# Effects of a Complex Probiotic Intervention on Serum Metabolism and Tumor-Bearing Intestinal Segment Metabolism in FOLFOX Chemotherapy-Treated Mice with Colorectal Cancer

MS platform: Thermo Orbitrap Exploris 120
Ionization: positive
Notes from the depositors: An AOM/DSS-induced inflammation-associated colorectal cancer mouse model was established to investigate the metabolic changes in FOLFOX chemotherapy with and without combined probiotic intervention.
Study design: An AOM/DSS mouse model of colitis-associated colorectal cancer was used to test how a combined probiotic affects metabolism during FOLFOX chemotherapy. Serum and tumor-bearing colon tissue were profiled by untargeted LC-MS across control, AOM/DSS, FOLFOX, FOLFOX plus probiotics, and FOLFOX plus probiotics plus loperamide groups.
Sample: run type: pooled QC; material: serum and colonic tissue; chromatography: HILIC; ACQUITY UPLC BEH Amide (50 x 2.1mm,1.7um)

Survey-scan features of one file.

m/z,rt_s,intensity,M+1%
430.378,12,3.0e6,-
668.075,12,2.3e6,44
133.052,12,5.9e5,-
163.050,12,1.0e5,-
99.092,13,2.6e5,-
527.258,13,2.3e5,-
214.015,13,7.0e4,-
431.068,15,3.4e6,-
878.282,15,3.4e6,84
708.170,15,3.3e6,204
723.143,15,3.2e6,-
301.058,15,3.2e6,-
415.037,15,3.0e6,-
579.105,15,2.8e6,-
94.806,15,2.8e6,-
797.162,15,2.8e6,-
700.253,15,2.7e6,-
382.044,15,2.5e6,-
725.139,15,2.3e6,-
568.191,15,2.2e6,-
653.123,15,2.1e6,-
250.056,15,2.1e6,-
521.116,15,1.9e6,-
249.058,15,1.7e6,-
815.215,15,1.7e6,-
73.046,16,3.2e6,-
1146.327,16,3.1e6,112
656.526,16,3.1e6,-
953.301,16,2.8e6,78
709.515,16,2.7e6,-
952.301,16,2.3e6,-
994.782,16,1.8e6,-
367.336,16,1.8e6,-
942.755,16,1.7e6,-
992.769,16,1.7e6,80
706.539,16,1.4e6,-
868.739,16,1.4e6,-
207.033,16,1.4e6,-
1027.322,16,1.2e6,-
109.101,17,1.5e6,-
326.254,18,1.8e6,-
384.295,18,1.3e6,-
839.634,19,3.4e6,-
750.541,19,2.7e6,50
787.528,19,2.7e6,-
745.557,19,2.6e6,-
768.552,19,2.6e6,-
81.619,19,2.2e6,-
764.602,19,2.2e6,-
730.538,19,2.1e6,-
84.733,19,1.9e6,-
764.523,19,1.8e6,-
90.291,19,1.6e6,-
823.642,19,1.4e6,-
825.659,19,1.4e6,51
81.731,19,8.4e5,-
87.625,19,2.7e6,-
720.589,19,1.6e6,64
748.582,19,1.5e6,-
87.736,19,1.5e6,-
795.570,19,7.2e5,-
90.055,19,6.7e5,-
774.638,19,5.4e5,-
798.538,20,3.0e6,55
825.561,20,2.8e6,55
305.303,20,2.4e6,-
799.670,20,2.2e6,-
757.622,20,2.2e6,-
803.600,20,1.8e6,54
754.573,20,1.7e6,-
780.591,20,1.5e6,-
833.650,20,1.2e6,-
835.661,20,8.7e5,-
755.610,20,7.9e5,-
728.561,20,7.9e5,-
583.280,20,7.6e5,-
89.738,20,6.6e5,-
78.399,20,5.6e5,-
772.527,20,4.5e5,-
689.559,21,2.5e6,-
78.287,21,1.6e6,-
741.531,21,1.5e6,55
727.575,21,1.2e6,-
717.592,21,1.1e6,-
875.789,21,1.0e6,75
901.805,21,7.9e5,-
902.814,21,7.5e5,-
90.410,21,7.3e5,-
922.785,21,7.3e5,-
426.358,21,6.4e5,-
924.801,21,5.7e5,-
90.186,21,5.6e5,-
81.290,21,4.7e5,-
90.091,21,5.9e5,-
259.152,21,5.7e5,-
435.395,21,3.7e5,-
294.243,21,2.1e5,-
237.170,22,2.4e6,14
172.133,22,1.7e6,-
84.081,22,3.0e5,-
